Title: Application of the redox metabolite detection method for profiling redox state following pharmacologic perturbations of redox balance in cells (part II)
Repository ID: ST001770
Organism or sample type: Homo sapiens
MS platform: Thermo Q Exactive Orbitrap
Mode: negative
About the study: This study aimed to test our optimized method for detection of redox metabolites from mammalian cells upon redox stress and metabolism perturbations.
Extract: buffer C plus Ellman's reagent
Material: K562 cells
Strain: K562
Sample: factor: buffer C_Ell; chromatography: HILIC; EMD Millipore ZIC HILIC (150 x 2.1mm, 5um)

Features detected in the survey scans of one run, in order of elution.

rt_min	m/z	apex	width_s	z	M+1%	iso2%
10.54	266.088	6.9e4	10	-	-	-
10.56	437.035	1.8e5	12	-	-	-
10.56	230.968	8.6e4	5	-	-	-
10.56	266.989	5.8e4	7	-	-	-
10.57	409.044	1.0e6	5	1	15	4
10.57	407.028	7.6e5	4	1	14	-
10.57	425.039	7.1e5	4	1	9	-
10.57	391.033	5.6e5	7	1	17	-
10.57	427.055	4.5e5	4	1	15	-
10.57	408.048	2.8e5	4	-	-	-
10.57	303.049	2.3e5	11	1	13	-
10.57	423.023	2.2e5	6	-	-	-
10.57	112.988	1.9e5	9	-	-	-
10.57	239.035	1.8e5	11	-	-	-
10.57	406.032	1.8e5	5	-	-	-
10.57	310.979	1.8e5	4	1	27	-
10.57	424.042	1.7e5	5	-	-	-
10.57	453.994	1.6e5	7	1	18	-
10.57	390.037	1.4e5	9	-	-	-
10.57	248.978	1.2e5	5	-	-	-
10.57	426.057	1.0e5	5	-	-	-
10.57	118.005	9.0e4	50	-	-	-
10.57	440.998	8.5e4	7	-	-	-
10.57	278.947	8.1e4	13	-	-	-
10.57	326.974	7.6e4	5	-	-	-
10.57	399.011	7.6e4	4	-	-	-
10.57	185.155	6.7e4	33	-	-	-
10.57	422.027	6.2e4	7	-	-	-
10.57	116.983	6.2e4	11	-	-	-
10.57	348.972	5.8e4	7	-	-	-
10.59	446.948	9.3e4	7	-	-	-
10.59	459.032	7.3e4	7	-	-	-
10.59	489.043	6.9e4	7	-	-	-
10.61	307.008	4.9e5	10	-	-	-
10.61	489.994	1.6e5	20	1	21	-
10.61	402.996	1.4e5	11	-	-	-
10.61	405.983	9.4e4	11	-	-	-
10.61	219.062	9.2e4	11	-	-	-
10.61	308.005	8.7e4	13	-	-	-
10.61	424.966	7.3e4	7	-	-	-
10.61	544.926	6.6e4	7	-	-	-
10.61	296.983	5.8e4	9	-	-	-
10.63	573.968	9.6e4	16	-	-	-
10.63	448.912	6.3e4	7	-	-	-
10.65	343.949	6.1e5	11	-	-	-
10.65	610.803	3.9e5	12	-	-	-
10.65	458.903	2.9e5	42	-	-	-
10.65	194.997	2.6e5	11	-	-	-
10.65	280.036	2.2e5	17	-	-	-
10.65	103.004	2.1e5	11	-	-	-
10.65	152.927	1.7e5	13	-	-	-
10.65	624.804	1.6e5	16	-	-	-
10.65	261.028	1.5e5	10	-	-	-
10.65	578.961	1.4e5	16	1	22	18
10.65	322.045	1.3e5	11	-	-	-
10.65	478.923	1.3e5	14	-	-	-
10.65	409.960	1.2e5	8	-	-	-
10.65	316.910	9.9e4	13	-	-	-
10.65	154.981	9.1e4	9	-	-	-
10.65	632.785	8.7e4	15	-	-	-
10.65	154.015	7.9e4	28	-	-	-
10.65	210.018	7.5e4	9	-	-	-
10.65	316.869	6.6e4	11	-	-	-
10.65	473.081	6.4e4	11	-	-	-
10.65	245.007	6.3e4	10	-	-	-
10.65	297.153	5.8e4	10	-	-	-
10.65	198.017	5.7e4	9	-	-	-
10.67	475.990	1.8e5	19	-	-	-
10.68	174.947	3.8e5	13	-	-	-
10.68	488.878	2.2e5	12	-	-	-
10.68	136.950	1.7e5	17	-	-	-
10.68	96.965	1.1e5	9	-	-	-
10.68	586.856	9.8e4	10	-	-	-
10.68	378.014	8.9e4	12	-	-	-
10.68	207.045	8.8e4	13	-	-	-
10.68	378.982	8.7e4	18	-	-	-
10.68	574.938	7.9e4	19	-	-	-
10.68	96.944	7.2e4	11	-	-	-
10.70	390.901	7.7e5	15	-	-	-
10.72	319.038	7.0e5	11	1	9	-
10.72	98.974	3.6e5	19	-	-	-
10.72	510.862	3.0e5	16	-	-	-
10.72	96.973	2.8e5	17	-	-	-
10.72	118.952	2.5e5	20	-	-	-
10.72	526.824	1.7e5	17	-	-	-
10.72	436.828	1.5e5	18	-	-	-
10.72	241.012	1.1e5	8	-	-	-
10.72	136.962	1.1e5	13	-	-	-
10.72	195.951	1.0e5	19	-	-	-
10.72	608.838	9.5e4	13	-	-	-
10.72	413.871	7.9e4	19	-	-	-
10.72	744.764	6.9e4	9	-	-	-
10.72	223.002	6.1e4	6	-	-	-
10.72	97.974	6.0e4	11	-	-	-
10.72	570.912	6.0e4	6	-	-	-
10.72	232.903	5.8e4	6	-	-	-
10.72	96.995	5.7e4	11	-	-	-
10.72	595.950	5.7e4	21	-	-	-
10.76	96.966	2.8e5	13	-	-	-
10.76	80.965	2.3e5	13	-	-	-
10.76	534.805	2.2e5	12	1	14	-
10.76	502.952	1.9e5	14	1	34	27
10.76	250.972	1.7e5	7	-	-	-
10.76	93.035	1.5e5	154	-	-	-
10.76	92.022	1.1e5	48	-	-	-
10.76	698.909	1.1e5	9	-	-	-
10.76	374.958	1.1e5	5	-	-	-
10.76	600.928	1.0e5	13	-	-	-
10.76	386.927	8.3e4	6	-	-	-
10.76	330.871	7.9e4	15	-	-	-
10.76	222.059	7.2e4	4	-	-	-
10.76	121.041	7.1e4	11	-	-	-
10.76	278.975	6.5e4	9	-	-	-
10.78	332.031	8.7e4	12	-	-	-
10.79	319.012	4.0e5	11	1	4	-
10.79	230.991	2.5e5	13	-	-	-
10.79	387.118	2.1e5	11	-	-	-
10.79	252.973	2.1e5	7	-	-	-
10.79	364.945	1.9e5	11	-	-	-
10.79	193.036	1.8e5	17	-	-	-
10.79	398.887	1.7e5	17	-	-	-
10.79	112.988	1.7e5	26	-	-	-
10.79	84.009	1.6e5	28	-	-	-
10.79	308.058	1.5e5	21	-	-	-
10.79	294.928	1.4e5	18	-	-	-
10.79	652.803	1.3e5	9	-	-	-
10.79	510.845	1.2e5	9	-	-	-
10.79	246.073	1.2e5	19	-	-	-
10.79	296.895	1.0e5	18	-	-	-
10.79	318.015	9.7e4	9	-	-	-
10.79	330.880	9.6e4	15	-	-	-
10.79	596.919	7.5e4	6	-	-	-
10.79	326.188	7.4e4	16	-	-	-
10.79	554.826	7.3e4	12	-	-	-
10.79	414.869	6.9e4	11	-	-	-
10.79	312.172	6.8e4	16	-	-	-
10.79	245.039	6.3e4	6	-	-	-
10.79	261.150	6.3e4	6	-	-	-
10.79	284.978	6.1e4	6	-	-	-
10.79	334.031	5.9e4	6	-	-	-
10.79	434.852	5.9e4	22	-	-	-
10.79	421.040	5.7e4	11	-	-	-
10.81	274.025	7.2e5	9	-	-	-
10.81	412.870	4.9e5	19	-	-	-
10.81	238.977	1.6e5	10	-	-	-
10.81	348.026	1.3e5	12	-	-	-
10.83	71.014	9.6e5	13	-	-	-
10.83	196.951	6.5e5	19	-	-	-
10.83	133.019	6.4e5	13	-	-	-
10.83	179.064	4.6e5	11	-	-	-
10.83	179.048	4.5e5	13	-	-	-
10.83	290.982	3.6e5	7	-	-	-
10.83	178.940	3.3e5	19	-	-	-
10.83	377.014	2.8e5	17	-	-	-
10.83	338.989	2.8e5	12	-	-	-
10.83	72.993	2.5e5	17	-	-	-
10.83	351.038	2.3e5	11	-	-	-
10.83	409.146	1.8e5	15	1	21	-
10.83	159.030	1.8e5	17	-	-	-
10.83	314.993	1.6e5	13	-	-	-
10.83	226.012	1.6e5	10	-	-	-
10.83	219.036	1.3e5	13	-	-	-
10.83	323.062	1.3e5	11	-	-	-
10.83	304.992	1.2e5	25	-	-	-
10.83	119.017	1.1e5	9	-	-	-
10.83	276.980	9.9e4	15	-	-	-
10.83	279.233	9.3e4	5	-	-	-
10.83	347.003	9.1e4	10	-	-	-
10.83	309.047	8.9e4	14	-	-	-
10.83	152.035	8.1e4	43	-	-	-
10.83	646.786	8.0e4	6	-	-	-
10.83	317.033	7.2e4	13	-	-	-
10.83	374.997	7.0e4	15	-	-	-
10.83	476.048	6.9e4	9	-	-	-
10.83	654.766	6.8e4	17	-	-	-
10.83	296.983	6.8e4	11	-	-	-
10.83	269.249	6.6e4	6	-	-	-
10.83	548.806	5.7e4	9	-	-	-
10.83	699.912	5.6e4	4	-	-	-
10.85	630.822	2.1e5	21	-	-	-
10.85	370.979	9.7e4	11	-	-	-
10.85	428.847	8.0e4	21	-	-	-
10.86	445.054	9.8e5	11	1	10	1
10.86	273.002	5.7e5	11	-	-	-
10.86	125.024	5.1e5	13	-	-	-
10.86	359.120	5.0e5	6	1	14	-
10.86	177.004	4.9e5	19	-	-	-
10.86	201.038	4.7e5	13	-	-	-
10.86	349.023	4.6e5	14	1	10	-
10.86	434.865	4.0e5	13	-	-	-
10.86	532.844	3.9e5	13	-	-	-
10.86	198.918	3.2e5	26	-	-	-
10.86	325.185	3.0e5	17	-	-	-
10.86	361.018	2.9e5	12	1	4	-
10.86	141.019	2.9e5	15	-	-	-
10.86	333.028	2.9e5	13	-	-	-
10.86	397.080	2.8e5	6	-	-	-
10.86	285.997	2.5e5	12	-	-	-
10.86	421.227	2.4e5	17	1	25	-
10.86	481.986	2.1e5	17	-	-	-
10.86	336.888	2.1e5	11	-	-	-
10.86	87.045	2.0e5	178	-	-	-
10.86	236.903	2.0e5	11	-	-	-
10.86	423.162	1.9e5	10	1	22	-
10.86	476.959	1.6e5	18	-	-	-
10.86	185.112	1.5e5	169	-	-	-
10.86	339.201	1.4e5	11	1	8	-
10.86	429.021	1.3e5	13	-	-	-
10.86	365.054	1.3e5	10	-	-	-
10.86	133.056	1.2e5	13	-	-	-
10.86	74.025	1.2e5	52	-	-	-
10.86	401.017	1.1e5	16	-	-	-
10.86	454.977	1.1e5	19	-	-	-
10.86	519.053	1.0e5	6	-	-	-
10.86	235.014	9.9e4	14	-	-	-
10.86	308.992	9.5e4	9	-	-	-
10.86	379.070	9.5e4	9	-	-	-
10.86	215.033	9.2e4	13	-	-	-
10.86	744.087	8.9e4	13	-	-	-
10.86	264.952	8.9e4	13	-	-	-
10.86	393.013	8.5e4	6	-	-	-
10.86	297.153	8.2e4	13	-	-	-
10.86	314.981	8.0e4	11	-	-	-
10.86	174.041	7.6e4	70	-	-	-
10.86	396.993	7.4e4	9	-	-	-
10.86	427.054	6.9e4	15	-	-	-
10.86	449.154	6.7e4	6	-	-	-
10.86	398.957	6.6e4	6	-	-	-
10.86	437.035	6.2e4	6	-	-	-
10.86	412.957	6.1e4	9	-	-	-
10.86	506.969	6.0e4	6	-	-	-
10.86	225.062	6.0e4	11	-	-	-
10.86	230.997	5.9e4	13	-	-	-
10.86	367.106	5.7e4	6	-	-	-
10.88	321.064	2.7e5	10	-	-	-
10.88	467.045	8.9e4	15	-	-	-
10.88	437.177	8.2e4	15	-	-	-
10.88	394.068	7.8e4	9	-	-	-
10.88	263.039	7.2e4	6	-	-	-
10.90	299.015	7.2e5	11	1	9	-
10.90	334.880	5.7e5	13	1	8	-
10.90	254.913	4.9e5	14	-	-	-
10.90	96.960	3.5e5	17	-	-	-
10.90	395.065	2.8e5	9	1	26	-
10.90	174.017	2.2e5	32	-	-	-
10.90	492.943	2.1e5	14	-	-	-
10.90	270.986	1.9e5	10	-	-	-
10.90	345.024	1.8e5	8	-	-	-
10.90	351.058	1.6e5	9	-	-	-
10.90	177.041	1.6e5	13	-	-	-
10.90	379.029	1.4e5	11	-	-	-
10.90	312.978	1.3e5	13	-	-	-
10.90	285.019	1.1e5	9	-	-	-
10.90	371.539	1.1e5	6	-	-	-
10.90	321.048	8.6e4	9	-	-	-
10.90	519.204	7.7e4	6	-	-	-
10.90	284.978	6.4e4	9	-	-	-
10.90	396.084	6.1e4	9	-	-	-
10.90	487.202	5.9e4	6	-	-	-
10.90	265.148	5.7e4	6	-	-	-
10.90	350.042	5.6e4	11	-	-	-
10.92	387.011	9.4e5	10	1	12	-
10.92	367.053	1.6e5	17	-	-	-
10.92	395.969	1.3e5	18	-	-	-
10.92	484.987	6.9e4	6	-	-	-
10.94	312.464	3.5e5	12	2	27	-
10.94	311.169	3.3e5	19	-	-	-
10.94	425.039	2.3e5	37	-	-	-
10.94	80.965	2.2e5	9	-	-	-
10.94	194.997	1.6e5	11	-	-	-
10.94	353.507	1.4e5	8	2	35	-
10.94	821.893	1.1e5	9	-	-	-
10.94	199.991	1.0e5	9	-	-	-
10.94	361.453	1.0e5	5	-	-	-
10.94	212.003	8.7e4	100	-	-	-
10.94	685.921	8.5e4	9	2	56	-
10.94	313.463	8.0e4	4	-	-	-
10.94	494.976	7.5e4	13	-	-	-
10.94	385.063	7.1e4	13	-	-	-
10.94	459.032	7.1e4	11	-	-	-
10.94	343.008	6.7e4	5	-	-	-
10.94	118.051	5.7e4	13	-	-	-
10.95	261.008	7.5e5	13	-	-	-
10.95	383.048	7.1e4	11	-	-	-
10.97	136.033	1.1e6	15	-	-	-
10.97	723.915	7.7e5	15	1	28	20
10.97	535.037	7.3e5	10	1	15	5
10.97	173.009	5.1e5	32	1	10	-
10.97	708.026	3.4e5	11	1	31	-
10.97	203.068	2.8e5	13	-	-	-
10.97	603.966	2.6e5	15	1	18	-
10.97	647.919	1.5e5	23	-	-	-
10.97	830.450	1.3e5	11	-	-	-
10.97	264.976	1.3e5	12	2	33	-
10.97	252.491	1.1e5	12	-	-	-
10.97	633.928	9.6e4	7	2	39	-
10.97	155.000	6.4e4	11	-	-	-
10.97	285.050	5.8e4	6	-	-	-
10.99	576.949	2.1e5	12	2	57	-
10.99	674.929	9.0e4	11	2	56	-
10.99	626.440	7.8e4	9	1	27	-
11.01	264.474	1.0e6	12	1	4	-
11.01	134.047	8.8e5	22	1	5	-
11.01	545.969	5.7e5	13	1	23	-
11.01	392.904	4.4e5	13	1	20	16
11.01	530.960	2.4e5	13	1	25	-
11.01	641.915	2.0e5	18	1	14	-
11.01	497.055	1.8e5	8	-	-	-
11.01	781.463	1.7e5	9	-	-	-
11.01	739.893	1.5e5	11	-	-	-
11.01	565.963	1.4e5	11	1	34	-
11.01	365.037	1.3e5	12	-	-	-
11.01	533.206	1.1e5	14	1	28	-
11.01	226.996	1.0e5	14	-	-	-
11.01	126.499	8.3e4	13	-	-	-
11.01	469.030	8.3e4	10	-	-	-
11.01	262.011	7.4e4	11	-	-	-
11.01	587.940	7.3e4	5	-	-	-
11.01	547.222	6.2e4	20	-	-	-
11.01	335.017	5.6e4	9	-	-	-
11.03	558.913	7.0e4	12	-	-	-
11.03	281.464	6.6e4	9	-	-	-
11.04	90.971	3.6e5	28	-	-	-
11.04	505.950	3.6e5	11	-	-	-
11.04	506.027	3.0e5	13	-	-	-
11.04	506.019	2.4e5	11	-	-	-
11.04	346.056	2.3e5	24	-	-	-
11.04	170.997	2.2e5	37	-	-	-
11.04	182.997	2.1e5	19	-	-	-
11.04	505.957	1.6e5	13	-	-	-
11.04	184.002	1.6e5	9	-	-	-
11.04	528.459	1.3e5	12	-	-	-
11.04	273.025	1.3e5	15	-	-	-
11.04	629.252	1.0e5	18	1	39	-
11.04	282.252	7.8e4	5	-	-	-
11.04	143.072	7.5e4	87	-	-	-
11.04	408.012	6.6e4	5	-	-	-
11.04	522.042	5.9e4	13	-	-	-
11.04	447.991	5.8e4	11	-	-	-
11.06	546.503	2.7e5	12	1	48	-
11.06	549.939	1.6e5	17	1	30	20
11.06	524.962	8.8e4	11	2	76	-
11.08	543.935	3.6e5	14	-	-	-
11.08	272.000	3.5e5	13	-	-	-
11.08	561.948	2.2e5	12	1	15	-
11.08	271.464	1.7e5	10	-	-	-
11.08	781.964	8.4e4	9	-	-	-
11.08	518.475	8.3e4	11	-	-	-
11.08	547.967	8.1e4	13	-	-	-
11.08	547.004	8.0e4	13	1	40	-
11.08	453.021	7.8e4	10	-	-	-
11.08	275.013	6.5e4	6	-	-	-
11.08	98.967	6.4e4	9	-	-	-
11.08	172.001	6.3e4	19	-	-	-
11.08	134.988	5.9e4	15	-	-	-
11.10	282.522	1.8e5	13	2	41	-
11.10	440.999	5.5e4	20	-	-	-
11.12	422.027	1.0e6	15	-	-	-
11.12	424.027	5.4e5	15	-	-	-
11.12	152.986	5.1e5	13	-	-	-
11.12	415.037	3.3e5	15	-	-	-
11.12	456.993	3.1e5	10	-	-	-
11.12	438.983	2.8e5	13	1	26	-
11.12	171.103	1.7e5	161	-	-	-
11.12	735.983	1.3e5	13	-	-	-
11.12	536.960	1.2e5	11	1	21	-
11.12	565.095	1.2e5	13	-	-	-
11.12	250.145	1.0e5	8	-	-	-
11.12	92.022	8.4e4	96	-	-	-
11.12	144.111	8.2e4	111	-	-	-
11.12	145.051	6.6e4	98	-	-	-
11.15	308.979	2.0e5	13	-	-	-
11.15	404.000	1.6e5	15	-	-	-
11.15	271.105	1.5e5	9	-	-	-
11.15	587.032	1.4e5	13	1	12	-
11.15	328.938	9.1e4	24	-	-	-
11.17	387.093	1.7e5	11	-	-	-
11.17	320.048	7.8e4	20	-	-	-
11.19	89.024	9.9e5	15	1	4	-
11.19	742.072	2.0e5	15	-	-	-
11.19	536.069	1.9e5	11	-	-	-
11.19	685.011	1.4e5	13	1	14	-
11.19	425.027	1.4e5	12	-	-	-
11.19	332.063	1.2e5	13	-	-	-
11.19	519.191	1.0e5	19	-	-	-
11.19	309.507	7.9e4	10	-	-	-
11.21	527.066	1.1e5	11	-	-	-
11.22	129.019	8.1e5	9	-	-	-
11.22	189.052	3.9e5	15	-	-	-
11.22	228.997	1.6e5	37	-	-	-
11.22	326.974	1.5e5	27	-	-	-
11.22	362.051	1.2e5	11	-	-	-
11.22	157.012	9.7e4	28	-	-	-
11.22	417.021	8.9e4	12	-	-	-
11.22	346.948	6.7e4	16	-	-	-
11.22	124.007	5.9e4	44	-	-	-
11.22	176.020	5.8e4	11	-	-	-
11.24	319.044	1.0e6	16	-	-	-
11.26	426.955	3.2e5	35	1	23	-
11.26	304.982	1.5e5	28	-	-	-
